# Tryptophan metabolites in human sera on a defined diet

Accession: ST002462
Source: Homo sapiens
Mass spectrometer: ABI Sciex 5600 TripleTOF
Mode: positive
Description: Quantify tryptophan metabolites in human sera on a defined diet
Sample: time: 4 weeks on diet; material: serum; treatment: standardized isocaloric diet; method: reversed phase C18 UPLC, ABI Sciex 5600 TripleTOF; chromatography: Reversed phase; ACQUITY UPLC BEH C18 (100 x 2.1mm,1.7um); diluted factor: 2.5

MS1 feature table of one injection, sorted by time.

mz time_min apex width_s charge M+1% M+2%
113.046 9.58 1.6e2 7 - - -
169.139 9.58 1.6e2 23 - - -
111.055 9.58 1.3e2 14 - - -
104.017 9.58 1.2e2 57 - - -
87.947 9.58 1.1e2 23 - - -
109.076 9.58 9.5e1 21 - - -
102.022 9.58 9.2e1 28 - - -
253.168 9.62 4.9e2 14 - - -
128.962 9.62 3.1e2 57 - - -
251.153 9.62 2.1e2 32 - - -
209.102 9.62 1.9e2 32 - - -
222.170 9.62 1.4e2 44 - - -
383.337 9.62 1.2e2 32 - - -
306.236 9.62 8.7e1 23 - - -
172.994 9.62 8.4e1 48 - - -
137.108 9.66 1.1e2 41 - - -
355.148 9.70 6.7e2 16 - - -
111.090 9.70 5.0e2 16 - - -
310.271 9.70 3.1e2 14 - - -
207.159 9.70 2.5e2 18 - - -
139.088 9.70 2.2e2 14 - - -
308.255 9.70 2.0e2 18 - - -
371.145 9.70 1.3e2 39 - - -
351.218 9.70 8.1e1 16 - - -
343.191 9.74 5.3e2 16 - - -
315.170 9.74 5.0e2 18 - - -
145.943 9.74 4.5e2 30 - - -
236.192 9.74 4.1e2 12 - - -
302.174 9.74 4.0e2 16 - - -
195.932 9.74 4.0e2 25 - - -
305.231 9.74 3.8e2 14 - - -
115.973 9.74 3.8e2 39 - - -
351.296 9.74 3.8e2 16 - - -
211.153 9.74 2.9e2 14 - - -
97.971 9.74 2.4e2 12 - - -
209.137 9.74 2.2e2 14 - - -
263.154 9.74 2.2e2 16 - - -
326.179 9.74 2.1e2 11 - - -
171.164 9.74 1.4e2 9 - - -
234.117 9.74 1.4e2 28 - - -
125.996 9.74 1.4e2 18 - - -
149.106 9.74 1.3e2 85 - - -
200.094 9.74 1.3e2 28 - - -
277.170 9.74 1.3e2 25 - - -
239.261 9.74 1.1e2 32 - - -
163.091 9.74 1.0e2 21 - - -
126.067 9.74 9.7e1 44 - - -
101.950 9.74 9.2e1 23 - - -
269.164 9.78 5.5e2 14 - - -
237.136 9.78 3.5e2 16 - - -
279.124 9.78 1.9e2 39 - - -
355.215 9.78 1.6e2 9 - - -
290.241 9.78 1.4e2 14 - - -
330.299 9.81 2.9e2 16 - - -
285.193 9.89 2.5e2 21 - - -
358.264 9.89 1.1e2 16 - - -
230.169 9.89 1.1e2 28 - - -
126.064 9.89 5.0e1 16 - - -
179.123 9.93 2.5e2 7 - - -
207.123 9.93 2.5e2 9 - - -
247.121 9.93 2.2e2 11 - - -
281.169 9.93 1.8e2 23 - - -
133.113 9.93 1.4e2 11 - - -
161.112 9.93 1.2e2 16 - - -
93.077 9.93 1.0e2 21 - - -
105.078 9.93 7.2e1 21 - - -
331.246 9.97 5.4e2 25 - - -
214.202 9.97 5.3e2 9 - - -
267.186 9.97 4.1e2 11 - - -
226.205 9.97 3.5e2 9 - - -
224.187 9.97 3.4e2 14 - - -
153.105 9.97 2.9e2 14 - - -
135.092 9.97 2.4e2 9 - - -
97.109 9.97 2.4e2 11 - - -
107.094 9.97 2.3e2 11 - - -
249.139 9.97 1.5e2 16 - - -
231.088 9.97 1.2e2 14 - - -
199.118 9.97 1.1e2 14 - - -
393.346 9.97 8.9e1 16 - - -
235.119 9.97 7.4e1 11 - - -
153.141 10.04 6.0e2 9 - - -
292.221 10.04 4.5e2 9 - - -
135.129 10.04 4.4e2 11 - - -
223.193 10.04 4.2e2 14 - - -
191.090 10.04 3.3e2 9 - - -
315.215 10.04 3.2e2 16 - - -
213.171 10.04 1.8e2 14 - - -
309.203 10.04 1.6e2 23 - - -
261.159 10.04 1.3e2 28 - - -
250.204 10.04 1.3e2 14 - - -
94.973 10.04 1.1e2 48 - - -
167.124 10.04 1.1e2 39 - - -
274.123 10.04 1.0e2 16 - - -
197.100 10.04 1.0e2 18 - - -
158.095 10.04 7.9e1 23 - - -
174.098 10.04 5.8e1 21 - - -
329.230 10.08 5.5e2 21 - - -
318.168 10.08 4.8e2 11 - - -
267.151 10.08 1.9e2 28 - - -
261.136 10.08 1.8e2 18 - - -
181.139 10.08 1.3e2 9 - - -
225.984 10.08 8.9e1 18 - - -
172.116 10.08 8.4e1 21 - - -
141.003 10.08 8.3e1 32 - - -
258.915 10.08 6.7e1 9 - - -
130.098 10.08 5.9e1 14 - - -
215.110 10.08 5.9e1 16 - - -
299.171 10.12 4.8e2 18 - - -
332.251 10.12 1.2e2 16 - - -
116.983 10.12 5.3e1 14 - - -
301.185 10.16 1.3e2 21 - - -
270.308 10.16 1.3e2 41 - - -
349.220 10.16 1.1e2 34 - - -
234.008 10.16 1.0e2 25 - - -
155.091 10.16 7.8e1 25 - - -
198.169 10.16 6.7e1 18 - - -
143.049 10.16 5.3e1 18 - - -
84.003 10.20 1.5e2 55 - - -
127.050 10.20 8.7e1 30 - - -
293.205 10.20 8.1e1 28 - - -
339.307 10.20 7.5e1 16 - - -
103.963 10.20 7.5e1 37 - - -
115.101 10.20 6.2e1 44 - - -
267.186 10.24 3.0e2 18 - - -
194.136 10.24 2.0e2 51 - - -
477.360 10.24 1.8e2 21 - - -
123.064 10.24 9.5e1 21 - - -
98.969 10.27 5.6e2 55 - - -
126.973 10.27 3.1e2 32 - - -
291.189 10.27 1.6e2 41 - - -
225.133 10.27 1.2e2 11 - - -
237.173 10.27 1.2e2 16 - - -
195.155 10.27 1.1e2 14 - - -
241.130 10.27 1.1e2 34 - - -
311.179 10.27 9.8e1 18 - - -
218.128 10.27 9.4e1 25 - - -
123.109 10.27 6.5e1 37 - - -
69.998 10.31 3.4e2 14 - - -
151.089 10.31 2.6e2 21 - - -
353.287 10.31 2.0e2 14 - - -
182.979 10.31 1.8e2 14 - - -
235.121 10.31 1.6e2 16 - - -
131.979 10.31 1.2e2 18 - - -
225.280 10.31 1.2e2 14 - - -
316.172 10.35 2.9e2 11 - - -
56.052 10.35 2.4e2 39 - - -
100.964 10.35 2.3e2 44 - - -
301.178 10.35 1.2e2 23 - - -
150.141 10.35 1.2e2 48 - - -
329.195 10.35 7.7e1 25 - - -
101.971 10.35 6.9e1 32 - - -
276.261 10.39 5.8e2 34 1 24 -
255.186 10.39 5.6e2 21 - - -
253.168 10.39 5.2e2 16 - - -
299.232 10.39 4.8e2 14 - - -
293.168 10.39 2.8e2 18 - - -
188.071 10.39 2.0e2 11 - - -
336.166 10.39 1.8e2 32 - - -
197.136 10.39 1.8e2 18 - - -
119.095 10.39 1.6e2 18 - - -
345.220 10.39 1.3e2 9 - - -
135.129 10.39 1.2e2 16 - - -
372.145 10.39 1.2e2 21 - - -
223.119 10.39 9.8e1 23 - - -
431.306 10.39 9.7e1 21 - - -
123.127 10.39 9.7e1 18 - - -
155.016 10.39 9.3e1 16 - - -
273.196 10.43 4.3e2 25 - - -
95.092 10.43 3.6e2 18 - - -
129.065 10.43 2.8e2 12 - - -
339.213 10.43 1.6e2 39 - - -
133.112 10.43 1.5e2 16 - - -
81.076 10.43 1.2e2 28 - - -
67.033 10.43 1.2e2 32 - - -
163.126 10.43 1.2e2 16 - - -
99.088 10.43 6.7e1 9 - - -
275.154 10.47 2.3e2 7 - - -
371.147 10.47 2.0e2 12 - - -
264.162 10.47 1.9e2 9 - - -
158.017 10.47 1.4e2 30 - - -
137.145 10.47 1.4e2 9 - - -
97.072 10.47 1.0e2 16 - - -
313.178 10.50 2.8e2 39 - - -
173.096 10.50 2.7e2 55 - - -
251.190 10.50 1.0e2 39 - - -
132.015 10.50 7.1e1 48 - - -
102.099 10.50 6.9e1 34 - - -
195.931 10.54 3.1e2 28 - - -
305.193 10.54 1.6e2 14 - - -
136.124 10.54 1.5e2 44 - - -
151.125 10.54 1.4e2 11 - - -
213.135 10.54 1.1e2 11 - - -
367.340 10.54 1.1e2 41 - - -
341.193 10.54 1.1e2 23 - - -
149.105 10.54 1.1e2 37 - - -
303.175 10.54 8.7e1 21 - - -
172.993 10.54 7.7e1 46 - - -
352.353 10.58 2.2e2 21 - - -
395.213 10.58 1.8e2 14 - - -
317.183 10.58 1.6e2 16 - - -
